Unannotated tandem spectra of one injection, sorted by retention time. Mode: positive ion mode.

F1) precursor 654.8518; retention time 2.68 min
637.3029|1.00
581.2409|0.85
638.3082|0.69
525.1797|0.31
582.2463|0.27
393.0865|0.12
337.0242|0.12
469.1175|0.08
526.1835|0.07
635.2595|0.03

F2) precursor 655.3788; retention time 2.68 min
638.3060|1.00
582.2443|0.36
581.2414|0.19
637.3047|0.14
526.1827|0.14
525.1801|0.09
639.9619|0.07
639.3661|0.07
393.0865|0.05
337.0242|0.04
394.0905|0.04
640.1583|0.04
470.1211|0.04
636.2625|0.03
640.3472|0.03
639.7457|0.03
338.0279|0.03
469.1169|0.02

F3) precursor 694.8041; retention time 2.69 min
637.3042|1.00
694.8021|0.84
581.2403|0.62
686.2861|0.39
656.2772|0.31
582.2449|0.24
525.1805|0.22
638.3074|0.20
526.1816|0.13
579.5308|0.12
470.1219|0.08
393.0862|0.07
59.0637|0.06
665.2832|0.06
394.0916|0.05
337.0265|0.05
686.7909|0.05
656.7853|0.04

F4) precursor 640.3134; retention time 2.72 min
640.3129|1.00
584.2493|0.36
583.2450|0.12
528.1885|0.08
527.1850|0.05
395.0921|0.02
339.0300|0.02
394.0900|0.01
582.2557|0.01
623.3125|0.01
396.0941|0.01
338.0259|0.01
472.1331|0.01
340.0314|0.01
471.1245|0.01
526.1848|0.01
393.0853|0.01

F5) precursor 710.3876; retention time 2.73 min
710.3935|1.00
650.3962|0.13
74.0976|0.11
637.3008|0.07
581.2408|0.05
638.3018|0.04
184.0704|0.03
364.3395|0.02
151.0958|0.01
347.3120|0.01
692.4518|0.01
581.2050|0.01
692.3945|0.01
650.1221|0.01
526.1785|0.01
637.2727|0.01
623.3970|0.01

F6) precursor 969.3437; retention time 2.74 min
659.2844|1.00
643.3122|0.27
661.3148|0.20
651.3005|0.19
637.3138|0.19
638.3083|0.14
639.3101|0.12
648.4208|0.11
938.9833|0.07
656.3256|0.06
660.2975|0.05
654.3325|0.05
650.7916|0.04
911.5151|0.03
663.3305|0.03
641.3083|0.03
660.2661|0.03
939.4569|0.03

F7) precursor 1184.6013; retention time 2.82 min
531.2720|1.00
1184.5898|0.65
637.3016|0.34
654.3315|0.13
548.2983|0.07
397.1995|0.05
581.2407|0.03
411.1787|0.03
119.0863|0.03

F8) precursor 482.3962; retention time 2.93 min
482.4026|1.00
283.1762|0.63
465.3778|0.23
133.0863|0.13
177.1112|0.09
89.0606|0.08
465.3474|0.05
464.3082|0.04
239.1448|0.04
283.0416|0.03
341.2983|0.03
223.0579|0.03
104.1080|0.02
422.3310|0.02
184.0763|0.02
88.1156|0.02
102.1279|0.02
447.3756|0.02

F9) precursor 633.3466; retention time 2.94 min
633.3384|1.00
491.2039|0.12
591.3110|0.12
103.0893|0.11
59.0633|0.09
102.1299|0.07
103.1316|0.05
616.1523|0.05
598.4036|0.04
531.2646|0.04
119.0846|0.04
469.3050|0.03
384.3256|0.03
589.4180|0.03
571.1683|0.03
529.3163|0.03
571.4163|0.02
513.0952|0.02

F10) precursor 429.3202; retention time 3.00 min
411.3094|1.00
267.2674|0.50
318.2382|0.46
127.0393|0.35
383.3351|0.25
95.0883|0.22
145.0492|0.19
369.1924|0.19
411.3240|0.13
231.1894|0.10
81.0329|0.06

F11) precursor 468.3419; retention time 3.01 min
468.3355|1.00
283.1738|0.24
425.3056|0.12
409.2950|0.09
450.3342|0.08
133.0856|0.08
451.3552|0.05
451.3676|0.04
415.3486|0.03
184.0714|0.03
75.0421|0.02
371.2399|0.02
327.3334|0.02
177.1093|0.01
71.0891|0.01
62.0628|0.01
239.1539|0.01
89.0594|0.01

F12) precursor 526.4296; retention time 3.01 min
526.4272|1.00
508.3594|0.62
184.0730|0.61
327.1963|0.47
491.3388|0.34
104.1093|0.18
89.0580|0.18
327.2099|0.16
185.0735|0.16
509.3869|0.15
337.2782|0.12
186.0765|0.12
177.1088|0.11
339.2894|0.10
133.0843|0.10
189.2408|0.05
89.0726|0.04
185.0829|0.04

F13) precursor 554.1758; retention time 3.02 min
371.1013|1.00
355.0694|0.74
223.0644|0.29
554.1747|0.22
281.0540|0.19
537.1479|0.13
266.9960|0.13
519.1422|0.10
420.1847|0.09
297.0856|0.08
445.1261|0.06
285.0083|0.05
207.0312|0.05
299.0599|0.04
419.1797|0.04
184.0692|0.03
341.0132|0.03
73.0493|0.03

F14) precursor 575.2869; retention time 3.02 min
433.1527|1.00
575.2870|0.23
377.0910|0.16
335.1760|0.15
279.1090|0.08
223.0522|0.05
321.0258|0.05
507.2109|0.03
522.2522|0.03
143.1412|0.02
215.1412|0.02

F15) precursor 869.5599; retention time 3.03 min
869.5503|1.00
851.5299|0.14
851.5670|0.13
184.0732|0.09
809.2896|0.03
792.4548|0.03
866.7313|0.03
851.5029|0.03
723.4969|0.02
698.8564|0.02
554.2521|0.02
819.5643|0.02
339.2613|0.02
668.3980|0.02
686.4843|0.01
185.0675|0.01
124.9995|0.01

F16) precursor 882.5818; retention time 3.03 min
882.5776|1.00
864.5692|0.51
846.5630|0.38
828.5615|0.18
184.0731|0.15
660.4273|0.04
823.5145|0.03
538.2805|0.02
865.4997|0.02
766.4928|0.01
698.4666|0.01
756.4809|0.01
688.4663|0.01
185.0848|0.01

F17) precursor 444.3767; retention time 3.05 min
444.3778|1.00
59.0624|0.51
427.2986|0.17
427.2374|0.08
364.3284|0.04
184.0674|0.04
324.2332|0.04
399.3230|0.03
342.2410|0.03
175.9231|0.03
279.2125|0.03
233.1467|0.02
109.1068|0.02
102.1264|0.02
315.1725|0.02
185.1154|0.01
124.9977|0.01

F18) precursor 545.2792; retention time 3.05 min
435.1693|1.00
545.2753|0.44
229.0014|0.29
183.0406|0.14
425.2542|0.13
485.2621|0.11
379.1036|0.09
365.2326|0.05
383.2497|0.03
361.1055|0.03
165.0295|0.03
450.3276|0.02

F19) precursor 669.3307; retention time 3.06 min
669.3284|1.00
613.2665|0.37
369.1875|0.11
557.1981|0.07
284.2976|0.04
313.1193|0.04
652.3349|0.03
241.0586|0.02
181.0249|0.02
411.1630|0.02
244.1869|0.02
651.4178|0.02
353.1867|0.02
613.3006|0.01
557.1780|0.01
383.1948|0.01
367.9904|0.01

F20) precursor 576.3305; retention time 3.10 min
531.2709|1.00
576.3296|0.60
119.0845|0.29
263.1287|0.11
397.2016|0.11
133.0654|0.07
307.1133|0.07
411.1774|0.06
558.3874|0.06
184.0710|0.05
434.1611|0.04
496.4167|0.04
559.4752|0.03
367.3461|0.03
243.0983|0.03
531.3160|0.02
165.0973|0.02
433.1564|0.02

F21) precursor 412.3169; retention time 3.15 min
352.3102|1.00
275.2566|0.33
351.3062|0.23
412.3184|0.23
395.2246|0.08
278.2878|0.05
395.3478|0.05
352.3530|0.04
107.0695|0.03
249.0698|0.02
394.2177|0.02
377.3288|0.02
351.3286|0.02
334.3001|0.02

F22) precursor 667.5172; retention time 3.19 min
667.5161|1.00
607.4924|0.24
323.2255|0.21
309.2084|0.12
341.2338|0.10
383.2447|0.06
327.2219|0.05
625.5073|0.03
649.5207|0.01
665.3719|0.01
359.2428|0.01
401.2492|0.01
506.3485|0.01
382.2635|0.01
415.2719|0.01

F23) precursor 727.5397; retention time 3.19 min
667.5168|1.00
443.2667|0.23
607.4957|0.17
323.2247|0.10
309.2091|0.08
383.2485|0.08
341.2360|0.04
685.5273|0.04
327.2200|0.03
625.5047|0.02

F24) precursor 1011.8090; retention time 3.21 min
1011.8066|1.00
667.5159|0.93
727.5355|0.14
685.5270|0.04
951.7905|0.04
309.2087|0.03
653.5001|0.03
635.4871|0.03

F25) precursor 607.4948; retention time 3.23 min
323.2227|1.00
607.4944|0.91
341.2368|0.42
435.2574|0.08
478.3215|0.08
504.3522|0.03
359.2400|0.02

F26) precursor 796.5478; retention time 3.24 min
796.5416|1.00
778.5312|0.26
184.0740|0.16
184.1230|0.01
452.3228|0.01
736.5135|0.01
452.2747|0.01
452.3408|0.01
220.1776|0.01
793.9885|0.01
719.5706|0.01
561.2729|0.01

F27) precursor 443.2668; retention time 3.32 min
323.2255|1.00
443.2679|0.64
309.2091|0.49
341.2382|0.41
383.2425|0.29
327.2210|0.18
401.2607|0.09
359.2546|0.05
342.2515|0.05
112.9926|0.02

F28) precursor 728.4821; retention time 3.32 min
728.4868|1.00
668.5189|0.33
184.0727|0.19
608.5153|0.05
342.2326|0.05
444.2716|0.04
711.4957|0.04
675.4788|0.03
667.5370|0.03
686.5315|0.03
309.2054|0.03
383.2416|0.02
443.2656|0.02
608.4915|0.02
687.3065|0.02
323.2322|0.02
401.2573|0.01
186.0750|0.01

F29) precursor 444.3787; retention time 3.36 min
444.3802|1.00
59.0638|0.61
324.2324|0.28
310.2169|0.14
342.2415|0.13
184.0737|0.09
426.3497|0.06
341.2322|0.06
323.2291|0.06
235.9695|0.05
427.3820|0.05
384.2535|0.04
427.3017|0.03
409.3459|0.03
377.3329|0.03
384.2359|0.02
309.2166|0.02
328.2380|0.02

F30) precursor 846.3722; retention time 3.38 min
828.5341|1.00
829.3469|0.88
184.0724|0.73
846.3645|0.71
810.5290|0.14
646.4147|0.12
551.2314|0.12
843.8346|0.10
279.1222|0.10
784.5385|0.09
796.5699|0.08
702.4449|0.07
829.3912|0.07
810.5781|0.07
660.4276|0.07
695.2813|0.06
787.5276|0.06
828.5887|0.05

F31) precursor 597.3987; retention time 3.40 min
219.1749|1.00
597.3970|0.85
496.2824|0.08
383.3300|0.04
203.1387|0.03
537.2793|0.03
580.3574|0.02
537.3029|0.02

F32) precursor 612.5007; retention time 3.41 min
612.5070|1.00
383.3327|0.06
595.4725|0.06
595.4363|0.05
589.2593|0.05
184.0742|0.04
595.4904|0.03
221.1315|0.02
89.0579|0.02
559.4437|0.01
553.3415|0.01

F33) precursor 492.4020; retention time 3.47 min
102.1282|1.00
475.2941|0.81
363.1711|0.79
492.4020|0.53
419.2315|0.53
251.0474|0.24
307.1079|0.22
325.2096|0.11
307.1285|0.08
397.2764|0.03
88.1196|0.03
60.0833|0.02
194.0815|0.02

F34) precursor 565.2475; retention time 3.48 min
565.2457|1.00
509.1801|0.25
223.0524|0.14
453.1211|0.12
453.1386|0.07
397.0550|0.07
279.1170|0.06
271.2075|0.05
215.1482|0.04
359.0781|0.04
509.2053|0.03
143.0825|0.02
547.3965|0.02
505.3399|0.02
415.0727|0.02
335.1636|0.02
267.1543|0.02
193.0428|0.01

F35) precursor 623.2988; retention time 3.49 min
623.2958|1.00
383.3300|0.09
59.0620|0.07
570.3774|0.05
184.0762|0.03
543.4462|0.02
370.3699|0.02

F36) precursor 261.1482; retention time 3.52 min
98.9771|1.00
140.0016|0.35
158.9968|0.32
99.9789|0.32
159.0328|0.29
159.9995|0.20
160.0331|0.16
116.9838|0.13
201.0671|0.12
201.0236|0.11
141.0423|0.10
177.0065|0.09
141.0055|0.09
201.1001|0.08
177.0427|0.07
200.0288|0.06
158.0084|0.06
178.0104|0.05

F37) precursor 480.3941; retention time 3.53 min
463.3815|1.00
480.3988|0.93
88.1134|0.42
445.3610|0.41
223.0635|0.15
463.1322|0.15
89.1177|0.12
281.0457|0.11
177.0871|0.11
297.0818|0.10
427.3595|0.10
375.2845|0.10
462.3938|0.10
417.3702|0.08
463.4106|0.08
239.1476|0.08
371.1034|0.06
299.0611|0.04

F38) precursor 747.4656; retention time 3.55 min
729.5223|1.00
618.3149|0.90
674.3762|0.44
506.1917|0.42
562.2576|0.34
730.4454|0.31
184.0724|0.25
177.0881|0.14
413.2688|0.12
438.2010|0.09
414.2664|0.09
382.1395|0.08
276.0959|0.08
600.2917|0.08
294.1069|0.07
730.3660|0.07
687.4484|0.07
178.0950|0.06

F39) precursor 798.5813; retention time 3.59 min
391.2839|1.00
780.5523|0.39
149.0235|0.19
184.0727|0.10
279.1590|0.07
167.0339|0.06
261.1498|0.04
408.3071|0.03
762.5366|0.03
113.1329|0.02

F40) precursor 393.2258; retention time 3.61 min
149.0231|1.00
150.0258|0.95
151.0288|0.57
281.1656|0.16
169.0385|0.12
168.0361|0.12
167.0366|0.10
280.1601|0.06
71.0870|0.05
280.1773|0.03
59.0638|0.03
288.9493|0.03
114.1398|0.03
113.1303|0.03
72.0883|0.02
376.2814|0.02
122.0324|0.02
261.1522|0.02

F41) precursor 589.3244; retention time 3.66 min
589.3273|1.00
369.3504|0.19
383.3384|0.15
384.3155|0.12
370.3574|0.10
554.3890|0.10
59.0636|0.09
506.3585|0.09
367.3311|0.02

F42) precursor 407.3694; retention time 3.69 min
407.3719|1.00
389.3574|0.10
366.3223|0.10
151.1264|0.03
184.0710|0.02
263.2561|0.02
390.2146|0.02
366.3430|0.02
219.2152|0.01
95.0849|0.01
365.3186|0.01
178.0956|0.01
371.3494|0.01
151.0376|0.01
149.0289|0.01
237.1629|0.01
133.1221|0.01

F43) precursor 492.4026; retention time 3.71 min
102.1281|1.00
475.2949|0.68
492.4049|0.63
363.1718|0.46
419.2285|0.36
307.1085|0.22
251.0439|0.20
436.2542|0.05
369.0276|0.05
60.0818|0.04
325.2117|0.03
100.1137|0.02
363.1440|0.02
195.0305|0.02

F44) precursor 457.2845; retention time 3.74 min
457.2869|1.00
397.2932|0.85
323.2225|0.65
401.2260|0.52
341.2376|0.41
415.2981|0.31
285.1710|0.28
337.2398|0.23
345.1582|0.15
173.0422|0.15
355.2545|0.13
155.0286|0.07
397.2595|0.07
59.0642|0.04
341.2590|0.03
323.2519|0.03
415.2749|0.03

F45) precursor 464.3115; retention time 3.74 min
447.2857|1.00
423.3233|0.33
464.3117|0.28
181.0280|0.09
446.3762|0.07
441.3349|0.06
447.3447|0.05
74.0984|0.04
343.0111|0.04
181.0488|0.03
447.1158|0.03
83.0481|0.02
422.2772|0.02

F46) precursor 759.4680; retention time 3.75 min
759.4643|1.00
219.1734|0.48
524.2756|0.37
686.3748|0.11
468.2092|0.11
217.1602|0.09
742.4854|0.08
306.1110|0.07
401.1888|0.06
630.3217|0.05
184.0744|0.05
401.3275|0.04
401.2044|0.04
401.3502|0.04
346.1743|0.03
741.5070|0.03
260.1654|0.03
369.3584|0.02

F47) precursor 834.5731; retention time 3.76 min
817.5447|1.00
834.5699|0.30
761.4815|0.16
632.3307|0.12
576.2678|0.11
688.3921|0.09
660.3967|0.07
772.5226|0.05
219.1741|0.03
705.4181|0.03
498.2940|0.03
716.4607|0.03
336.1904|0.03
470.2265|0.03
554.3588|0.03
526.2911|0.02
599.3796|0.02
604.3352|0.02

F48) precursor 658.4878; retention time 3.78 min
658.4865|1.00
177.0908|0.23
369.3516|0.09
459.2578|0.05
605.4768|0.04
133.0634|0.03
465.3629|0.01
437.3322|0.01
641.4574|0.01
411.3409|0.01
623.4655|0.01
383.3344|0.01
327.1919|0.01
641.4892|0.01
555.2762|0.01
545.3174|0.01

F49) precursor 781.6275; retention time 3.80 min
381.2959|1.00
781.6315|0.26
423.3234|0.04
763.5407|0.03
184.0724|0.03
763.5145|0.02

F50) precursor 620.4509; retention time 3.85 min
369.3507|1.00
603.4174|0.11
230.2485|0.10
518.3271|0.04
367.3335|0.04
500.3122|0.03
370.3624|0.02
243.2059|0.02
233.2282|0.02
161.1320|0.02
135.1166|0.02
517.3160|0.02

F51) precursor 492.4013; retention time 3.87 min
102.1279|1.00
475.2954|0.40
363.1704|0.36
419.2300|0.36
307.1079|0.17
251.0464|0.14
100.1141|0.08
475.3241|0.07
101.1172|0.05
457.3587|0.04
269.1547|0.03
102.0885|0.02

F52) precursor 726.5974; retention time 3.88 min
391.2832|1.00
149.0232|0.32
167.0323|0.11
279.1593|0.11
261.1476|0.07
113.1342|0.03
709.4297|0.03

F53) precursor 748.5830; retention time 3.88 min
413.2654|1.00
358.3080|0.12
341.0970|0.05
730.5226|0.04
301.1413|0.04
339.2952|0.03
184.0759|0.03
713.4954|0.03
695.4912|0.03
628.3533|0.02
369.3458|0.02

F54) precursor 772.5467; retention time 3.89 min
754.5316|1.00
772.5438|0.82
184.0732|0.25
712.3913|0.02

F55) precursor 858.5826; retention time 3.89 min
858.5798|1.00
840.5687|0.19
184.0726|0.11
822.5582|0.04
524.3627|0.01
740.4797|0.01

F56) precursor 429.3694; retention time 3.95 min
429.3752|1.00
411.3315|0.18
355.2323|0.18
317.0963|0.14
383.3250|0.12
369.1952|0.12
184.0746|0.11
411.3651|0.08
165.0903|0.07
411.2921|0.05
59.0665|0.04
191.1046|0.04
184.0907|0.02

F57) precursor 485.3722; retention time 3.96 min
485.3714|1.00
59.0617|0.34
233.0425|0.08
412.2701|0.08
172.9855|0.07
88.1209|0.06
425.3669|0.06
364.9728|0.05
127.0792|0.02

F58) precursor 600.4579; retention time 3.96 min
369.3512|1.00
583.4302|0.31
467.3778|0.06
407.3834|0.05
215.0907|0.05
135.1182|0.04
161.1326|0.03
383.3320|0.03
411.3156|0.03
273.2566|0.02
259.2379|0.02
257.2240|0.02
151.0787|0.02
583.3854|0.02
147.1187|0.02

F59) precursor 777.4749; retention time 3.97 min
777.4700|1.00
219.1723|0.84
648.3232|0.75
524.2711|0.41
704.3937|0.27
179.1061|0.22
742.4493|0.20
468.2145|0.18
686.3617|0.15
686.4098|0.15
184.0825|0.12
346.1761|0.11
217.1606|0.10
163.1081|0.09
759.5723|0.09
524.2929|0.09
706.5148|0.08
704.3671|0.08

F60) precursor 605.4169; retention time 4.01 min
605.4161|1.00
370.3531|0.27
369.3491|0.13
237.0738|0.06
588.4136|0.03
215.1325|0.01
587.4268|0.01
383.3243|0.01
189.1628|0.01
384.3762|0.01
219.0753|0.01
545.3362|0.01
545.3922|0.01
290.9514|0.01
184.0722|0.01
207.2406|0.01
368.3463|0.01
588.4603|0.01

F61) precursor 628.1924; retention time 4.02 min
371.1000|1.00
355.0683|0.88
628.1935|0.61
445.1197|0.30
223.0635|0.23
429.0863|0.19
281.0505|0.19
341.0174|0.14
266.9982|0.12
369.3486|0.11
593.1516|0.09
297.0825|0.06
359.0258|0.05
299.0620|0.05
285.0110|0.04
207.0311|0.04
241.0729|0.03
611.1615|0.03

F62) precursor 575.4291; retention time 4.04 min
369.3509|1.00
368.3378|0.05
147.1161|0.04
161.1342|0.03
259.2437|0.03
557.4440|0.02
287.2723|0.02
386.3448|0.02
413.2658|0.02

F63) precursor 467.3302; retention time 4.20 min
411.2646|1.00
355.2056|0.43
175.0160|0.36
231.0788|0.30
467.3270|0.19
407.3492|0.19
425.3679|0.19
391.2874|0.18
425.3514|0.14
149.0214|0.08
59.0655|0.07
88.1150|0.05
346.9637|0.04
184.0756|0.04
76.0815|0.04
233.0374|0.03
214.9825|0.03
406.9977|0.03

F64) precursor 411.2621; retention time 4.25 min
351.2582|1.00
355.2021|0.77
175.0157|0.48
231.0780|0.48
369.2678|0.39
149.0218|0.23
150.0274|0.21
167.0329|0.16
394.3280|0.13
151.0330|0.11
351.1816|0.09
271.2345|0.08
394.2888|0.08
393.3394|0.08
393.3897|0.08
387.2721|0.08
287.1461|0.07
57.0720|0.06

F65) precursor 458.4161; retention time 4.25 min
88.1136|1.00
329.1737|0.79
398.2992|0.67
458.4156|0.67
385.2376|0.66
441.3045|0.49
273.1158|0.17
217.0446|0.16
119.0839|0.10
174.0452|0.08
231.2077|0.07
398.3375|0.06
173.0440|0.06
441.2782|0.05
133.1001|0.04

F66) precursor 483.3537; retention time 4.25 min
483.3562|1.00
425.3076|0.35
466.3781|0.19
423.3335|0.14
369.2486|0.11
313.1849|0.11
59.0653|0.09
284.1810|0.09
285.1864|0.08
283.1797|0.07
397.3044|0.07
369.2270|0.06
89.0629|0.06
245.1539|0.05
151.1498|0.05
257.1924|0.04
214.9848|0.03
448.3317|0.03

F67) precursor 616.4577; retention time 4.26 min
369.3497|1.00
616.4570|0.52
557.1669|0.05
599.4368|0.04
259.2382|0.03
175.1513|0.03
215.1788|0.03
161.1329|0.03
189.1619|0.03
193.1964|0.03
598.4574|0.02
147.1171|0.02
370.3630|0.02

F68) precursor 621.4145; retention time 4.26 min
621.4097|1.00
383.3339|0.17
369.3514|0.14
253.0676|0.13
580.4141|0.12
230.2468|0.05
383.3127|0.05
526.2266|0.04
368.3409|0.03
385.3373|0.01

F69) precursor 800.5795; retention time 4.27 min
800.5739|1.00
782.5636|0.80
184.0730|0.21
392.2879|0.12
391.2831|0.08
393.2906|0.07
369.3505|0.04
149.0233|0.04
764.5540|0.03
383.3273|0.02
367.3345|0.02

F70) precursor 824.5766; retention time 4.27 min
824.5724|1.00
806.5615|0.77
184.0733|0.15

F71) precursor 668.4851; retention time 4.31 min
369.3489|1.00
367.3332|0.59
633.4556|0.58
615.4950|0.50
475.4182|0.45
383.3244|0.35
650.5314|0.24
581.4391|0.24
651.4606|0.21
278.2831|0.18
383.3381|0.18
666.3262|0.12
650.4806|0.12
651.4893|0.09
622.4185|0.09
261.2497|0.08
608.3304|0.07
351.2447|0.07

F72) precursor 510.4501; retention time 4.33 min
510.4511|1.00
450.3401|0.04
492.3365|0.03
85.0298|0.03
141.0103|0.03
430.3372|0.03
415.3194|0.03
60.0835|0.02
493.4175|0.01
451.3875|0.01
184.0691|0.01
492.3719|0.01
135.1152|0.01
123.1164|0.01
370.3531|0.01

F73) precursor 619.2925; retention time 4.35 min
619.2901|1.00
370.3492|0.14
589.2850|0.12
369.3430|0.05
117.0098|0.04
398.3813|0.03
228.1606|0.02
305.1013|0.02
478.3314|0.02
233.0977|0.01
108.0879|0.01
417.2227|0.01
228.1968|0.01
383.3336|0.01

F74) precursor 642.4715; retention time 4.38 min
369.3492|1.00
642.4730|0.46
589.4812|0.33
607.4788|0.16
625.4065|0.09
467.3839|0.08
383.3255|0.08
625.4366|0.08
607.4432|0.06
357.2640|0.06
257.1000|0.05
161.1374|0.05
547.3951|0.04
367.3356|0.04
491.3315|0.04
607.5123|0.04
133.0968|0.04
219.2100|0.04

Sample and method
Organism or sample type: Rattus norvegicus
Time: 52 weeks of diet
Method: reversed phase LC-QTOF
Feeding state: Fast
Material: plasma
Genotype: low capacity runner
Treatment: ad libitum feeding
Data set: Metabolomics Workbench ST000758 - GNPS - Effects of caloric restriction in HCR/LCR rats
